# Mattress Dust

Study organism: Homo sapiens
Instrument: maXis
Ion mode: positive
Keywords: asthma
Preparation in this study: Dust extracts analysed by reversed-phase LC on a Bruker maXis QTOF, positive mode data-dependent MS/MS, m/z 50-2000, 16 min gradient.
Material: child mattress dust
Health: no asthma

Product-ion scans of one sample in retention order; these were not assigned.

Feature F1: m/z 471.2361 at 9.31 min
# Trace
392.2779; 391.2772; 354.3451; 353.3403
# Minor
142.9390
# Dominant
471.2368

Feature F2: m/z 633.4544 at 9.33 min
# Trace
632.4081
# Dominant
633.4534

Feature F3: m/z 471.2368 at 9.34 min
# Trace
391.2804; 354.3431; 353.3412
# Minor
142.9384
# Dominant
471.2359

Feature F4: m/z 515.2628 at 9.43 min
# Trace
436.3092; 435.3032; 411.3044; 396.3162; 395.3125
# Minor
142.9390
# Dominant
515.2626

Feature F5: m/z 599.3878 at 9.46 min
# Trace
232.1310; 177.1136; 166.0926; 133.0843
# Dominant
599.3865

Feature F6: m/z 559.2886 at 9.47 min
# Trace
557.4195; 556.4202; 556.3611; 480.3312; 479.3340; 440.3510; 439.3396; 142.9390
# Dominant
559.2888

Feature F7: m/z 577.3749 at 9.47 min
# Trace
575.4088; 501.3711; 377.2103; 333.1847; 188.1025; 177.1122; 166.0904; 144.0759; 133.0880
# Dominant
577.3740

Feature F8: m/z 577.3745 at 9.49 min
# Trace
575.4131; 575.2610; 501.3760; 333.1860; 289.1642; 188.1043; 177.1138; 144.0798; 133.0859
# Dominant
577.3737

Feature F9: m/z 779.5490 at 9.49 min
# Trace
184.0733
# Dominant
779.5475

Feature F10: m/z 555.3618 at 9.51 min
# Trace
553.3401; 553.2721; 473.3152; 333.1870; 289.1627; 177.1123; 166.0894; 144.0775; 133.0873
# Dominant
555.3608

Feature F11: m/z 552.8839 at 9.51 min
# Minor
525.2883; 427.2969; 289.1642; 171.1401; 166.0917
# Major
333.1880; 221.1411; 177.1114; 144.0762
# Dominant
133.0853

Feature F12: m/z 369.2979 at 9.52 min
# Trace
354.3358; 352.3936; 142.9385
# Minor
311.2929; 106.0864
# Dominant
369.2986

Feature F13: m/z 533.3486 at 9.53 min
# Trace
457.3494; 377.2158; 375.1971; 333.1886; 289.1673; 221.1399; 177.1116; 144.0772; 133.0868
# Dominant
533.3487

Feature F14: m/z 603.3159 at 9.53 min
# Trace
524.3668; 523.3578; 485.3712; 484.3674; 483.3658; 337.2037; 142.9397
# Dominant
603.3146

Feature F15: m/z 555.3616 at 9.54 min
# Trace
553.2676; 504.3183; 333.1872; 310.2829; 309.2803; 177.1120; 171.1383; 144.0770; 133.0873
# Dominant
555.3604

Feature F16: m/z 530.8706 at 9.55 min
# Minor
375.2017
# Major
529.3658; 377.2136; 333.1895; 221.1357; 188.1022; 166.0894
# Dominant
177.1120; 144.0768; 133.0861

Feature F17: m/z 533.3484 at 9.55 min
# Trace
531.3853; 457.3545; 377.2129; 333.1841; 221.1382; 188.1039; 177.1135; 144.0782; 133.0855
# Dominant
533.3481

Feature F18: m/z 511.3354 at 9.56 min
# Trace
508.8248; 508.3203; 377.2113; 333.1872; 221.1360; 177.1121; 166.0926; 133.0865; 102.0658
# Dominant
511.3345

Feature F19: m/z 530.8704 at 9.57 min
# Major
525.2867; 333.1905
# Dominant
177.1126; 166.0903; 144.0773; 133.0864

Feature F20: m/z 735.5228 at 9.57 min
# Trace
379.2837; 369.2990; 184.0722
# Dominant
735.5237

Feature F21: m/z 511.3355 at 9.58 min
# Trace
508.8267; 508.3242; 421.2420; 377.2134; 333.1874; 289.1587; 221.1376; 166.0904; 133.0881
# Dominant
511.3358

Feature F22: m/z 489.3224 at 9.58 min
# Trace
487.3600; 486.8159; 486.3130; 481.2612; 333.1878; 177.1122; 166.0911; 144.0782; 133.0860
# Dominant
489.3223

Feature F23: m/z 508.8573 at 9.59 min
# Minor
507.2959; 427.3026; 419.2249
# Major
377.2144; 333.1893; 221.1385; 166.0915; 144.0754
# Dominant
177.1118; 133.0856

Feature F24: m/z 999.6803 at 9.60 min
# Trace
999.5452
# Dominant
999.6772

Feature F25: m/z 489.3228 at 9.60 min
# Trace
487.3355; 486.3147; 481.2667; 367.3548; 333.1879; 188.0990; 177.1119; 144.0771; 133.0852
# Dominant
489.3218

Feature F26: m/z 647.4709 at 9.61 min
# Trace
527.3856
# Dominant
647.4703

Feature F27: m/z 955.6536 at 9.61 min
# Trace
953.7092; 951.7025; 177.1115
# Dominant
955.6533

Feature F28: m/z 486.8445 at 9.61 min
# Minor
166.0934
# Major
481.2618; 377.2168; 368.3573; 333.1874; 221.1390; 177.1113; 144.0794; 133.0876
# Dominant
367.3564

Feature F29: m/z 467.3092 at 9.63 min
# Trace
464.2987; 437.2302; 419.2270; 377.2147; 333.1887; 177.1131; 166.0912; 144.0749; 133.0851
# Dominant
467.3088

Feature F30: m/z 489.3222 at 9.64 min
# Trace
487.8163; 487.3680; 486.3051; 368.3550; 367.3566; 333.1855; 177.1132; 133.0832
# Dominant
489.3205
